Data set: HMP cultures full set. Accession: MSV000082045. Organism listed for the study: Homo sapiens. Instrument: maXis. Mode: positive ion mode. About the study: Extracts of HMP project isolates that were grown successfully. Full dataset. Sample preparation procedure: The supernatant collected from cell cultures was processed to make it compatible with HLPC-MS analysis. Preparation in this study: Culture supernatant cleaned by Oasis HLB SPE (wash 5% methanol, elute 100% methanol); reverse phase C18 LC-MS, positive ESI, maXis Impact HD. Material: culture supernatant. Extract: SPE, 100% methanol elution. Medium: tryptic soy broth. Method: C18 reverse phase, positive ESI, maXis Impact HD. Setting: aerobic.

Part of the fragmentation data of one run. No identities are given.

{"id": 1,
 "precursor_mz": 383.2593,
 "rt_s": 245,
 "mz_values": [383.259, 381.329, 381.245, 313.156, 302.182, 184.025, 178.059, 145.037, 85.015, 76.996],
 "intensity_values": [100, 8, 28, 4, 3, 4, 4, 9, 5, 3]}

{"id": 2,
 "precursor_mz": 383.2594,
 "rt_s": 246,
 "mz_values": [383.260, 381.333, 381.244, 339.746, 337.061, 307.150, 285.076, 191.101, 165.063, 113.011],
 "intensity_values": [100, 12, 45, 4, 4, 5, 4, 4, 4, 5]}

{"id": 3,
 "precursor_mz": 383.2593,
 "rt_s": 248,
 "mz_values": [383.259, 381.333, 381.290, 381.241, 365.242, 325.150, 310.165, 248.170, 227.145, 183.069],
 "intensity_values": [100, 7, 4, 26, 2, 2, 2, 2, 3, 2]}

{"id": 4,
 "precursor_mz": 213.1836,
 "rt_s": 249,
 "mz_values": [213.185, 196.176, 195.171, 177.156, 125.087, 115.068, 101.055, 97.094, 93.064, 81.062],
 "intensity_values": [100, 25, 29, 35, 30, 28, 28, 40, 30, 45]}

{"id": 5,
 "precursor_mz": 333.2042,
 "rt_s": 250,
 "mz_values": [333.206, 331.187, 297.244, 237.186, 172.015, 149.094, 135.072, 121.096, 99.039, 81.061],
 "intensity_values": [100, 12, 11, 13, 9, 15, 13, 20, 11, 19]}

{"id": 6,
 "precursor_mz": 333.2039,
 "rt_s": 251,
 "mz_values": [333.202, 331.186, 222.128, 151.145, 142.123, 135.116, 109.095, 107.078, 95.079, 95.040],
 "intensity_values": [100, 5, 6, 5, 6, 7, 11, 8, 16, 6]}

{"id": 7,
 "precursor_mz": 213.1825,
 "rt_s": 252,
 "mz_values": [213.182, 197.185, 187.118, 177.157, 155.142, 139.110, 121.095, 95.079, 86.089, 83.079],
 "intensity_values": [100, 40, 46, 88, 35, 31, 44, 57, 55, 65]}

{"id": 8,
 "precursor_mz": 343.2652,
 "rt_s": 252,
 "mz_values": [343.264, 341.246, 326.263, 325.258, 323.233, 207.216, 113.021, 95.079, 95.009, 81.061],
 "intensity_values": [67, 68, 85, 74, 36, 39, 78, 54, 100, 42]}

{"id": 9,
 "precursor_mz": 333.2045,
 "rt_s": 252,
 "mz_values": [333.203, 331.256, 263.160, 245.111, 221.190, 121.096, 95.079, 85.096, 85.022, 83.077],
 "intensity_values": [100, 7, 9, 9, 12, 11, 7, 7, 11, 6]}

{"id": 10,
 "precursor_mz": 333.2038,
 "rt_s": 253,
 "mz_values": [333.202, 265.128, 237.178, 228.130, 225.053, 223.059, 139.069, 111.075, 111.041, 99.042],
 "intensity_values": [100, 5, 9, 6, 7, 9, 5, 7, 5, 5]}

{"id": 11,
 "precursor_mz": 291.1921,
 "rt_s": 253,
 "mz_values": [291.190, 251.201, 231.054, 223.117, 206.136, 199.104, 195.023, 171.008, 155.020, 109.097],
 "intensity_values": [100, 14, 10, 11, 7, 7, 9, 14, 9, 11]}

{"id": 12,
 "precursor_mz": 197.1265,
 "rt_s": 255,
 "mz_values": [197.126, 175.032, 169.127, 154.048, 153.065, 146.977, 98.056, 97.059, 95.085, 81.062],
 "intensity_values": [100, 6, 7, 6, 5, 5, 9, 9, 5, 7]}

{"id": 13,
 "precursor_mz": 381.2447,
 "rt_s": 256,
 "mz_values": [381.245, 363.325, 361.163, 239.082, 211.206, 189.116, 165.047, 131.020, 93.026, 86.091],
 "intensity_values": [100, 5, 5, 8, 6, 5, 5, 6, 4, 5]}

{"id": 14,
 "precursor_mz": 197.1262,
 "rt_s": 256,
 "mz_values": [197.126, 179.177, 175.097, 170.103, 169.133, 124.107, 113.066, 100.068, 98.054, 93.059],
 "intensity_values": [100, 5, 5, 5, 30, 8, 7, 7, 8, 6]}

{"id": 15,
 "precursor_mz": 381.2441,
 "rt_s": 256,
 "mz_values": [381.243, 379.233, 355.223, 301.237, 234.165, 156.963, 152.981, 145.040, 109.028, 106.963],
 "intensity_values": [100, 9, 6, 5, 8, 5, 5, 8, 6, 5]}

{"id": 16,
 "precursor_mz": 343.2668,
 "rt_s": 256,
 "mz_values": [343.272, 341.248, 326.255, 325.258, 323.248, 113.022, 95.009, 86.071, 81.063, 76.997],
 "intensity_values": [47, 73, 39, 84, 52, 36, 100, 22, 25, 41]}

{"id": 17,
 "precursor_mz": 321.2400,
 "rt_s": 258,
 "mz_values": [321.240, 319.225, 289.169, 263.200, 181.083, 181.044, 179.062, 167.026, 139.032, 125.017],
 "intensity_values": [100, 50, 3, 3, 2, 3, 2, 3, 3, 2]}

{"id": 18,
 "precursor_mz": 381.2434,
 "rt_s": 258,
 "mz_values": [381.241, 360.778, 297.107, 241.196, 219.078, 189.041, 186.993, 129.094, 129.048, 83.080],
 "intensity_values": [100, 4, 5, 5, 8, 6, 4, 5, 8, 8]}

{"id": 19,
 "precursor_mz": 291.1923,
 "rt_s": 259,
 "mz_values": [291.192, 278.184, 276.150, 172.010, 171.013, 156.014, 155.014, 133.095, 123.112, 123.012],
 "intensity_values": [100, 11, 11, 11, 30, 11, 13, 11, 13, 11]}

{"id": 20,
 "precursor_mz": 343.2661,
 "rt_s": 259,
 "mz_values": [341.248, 325.255, 247.239, 159.079, 135.114, 97.097, 95.080, 95.009, 76.998, 75.018],
 "intensity_values": [52, 100, 17, 20, 21, 32, 56, 54, 43, 18]}

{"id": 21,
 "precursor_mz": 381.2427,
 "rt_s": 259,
 "mz_values": [381.242, 379.229, 361.166, 347.296, 339.189, 327.224, 319.248, 157.012, 129.043, 111.109],
 "intensity_values": [100, 5, 5, 7, 5, 6, 5, 5, 14, 5]}

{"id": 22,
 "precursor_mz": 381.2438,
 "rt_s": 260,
 "mz_values": [381.241, 379.221, 335.219, 333.131, 263.188, 249.160, 212.096, 211.149, 129.040, 111.033],
 "intensity_values": [100, 6, 5, 5, 5, 5, 5, 5, 6, 6]}

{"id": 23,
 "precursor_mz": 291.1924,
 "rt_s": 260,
 "mz_values": [291.192, 264.056, 188.981, 176.021, 172.004, 171.012, 162.086, 153.996, 149.055, 81.024],
 "intensity_values": [100, 11, 11, 11, 19, 19, 11, 10, 10, 11]}

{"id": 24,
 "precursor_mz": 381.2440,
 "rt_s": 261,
 "mz_values": [381.245, 357.136, 339.236, 249.147, 164.986, 145.039, 137.046, 129.043, 111.116, 95.010],
 "intensity_values": [100, 5, 7, 5, 5, 8, 6, 16, 5, 6]}

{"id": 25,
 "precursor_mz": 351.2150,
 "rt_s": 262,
 "mz_values": [351.211, 331.304, 313.290, 221.079, 209.076, 195.059, 181.044, 147.084, 125.014, 93.030],
 "intensity_values": [100, 39, 27, 25, 26, 72, 45, 24, 35, 28]}

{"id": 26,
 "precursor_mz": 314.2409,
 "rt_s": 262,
 "mz_values": [295.229, 279.232, 277.215, 249.220, 197.148, 113.055, 109.093, 109.056, 97.058, 95.078],
 "intensity_values": [45, 100, 52, 33, 31, 40, 36, 40, 50, 62]}

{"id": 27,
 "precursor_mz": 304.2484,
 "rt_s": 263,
 "mz_values": [255.141, 239.106, 221.156, 171.008, 107.081, 95.078, 95.045, 85.057, 81.063, 81.027],
 "intensity_values": [60, 58, 60, 92, 67, 100, 90, 75, 56, 62]}

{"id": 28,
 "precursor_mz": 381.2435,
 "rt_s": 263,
 "mz_values": [381.245, 379.217, 294.012, 289.094, 284.180, 187.076, 175.027, 167.015, 129.044, 95.003],
 "intensity_values": [100, 4, 5, 4, 4, 4, 7, 4, 22, 4]}

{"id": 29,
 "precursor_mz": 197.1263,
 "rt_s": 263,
 "mz_values": [197.126, 194.086, 194.019, 182.101, 167.017, 141.090, 115.950, 98.057, 95.075, 83.077],
 "intensity_values": [100, 12, 6, 6, 6, 7, 6, 8, 6, 5]}

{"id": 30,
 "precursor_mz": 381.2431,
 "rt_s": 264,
 "mz_values": [381.243, 379.197, 323.251, 280.254, 181.135, 162.002, 129.045, 127.028, 114.086, 81.020],
 "intensity_values": [100, 7, 7, 6, 6, 9, 13, 6, 7, 6]}
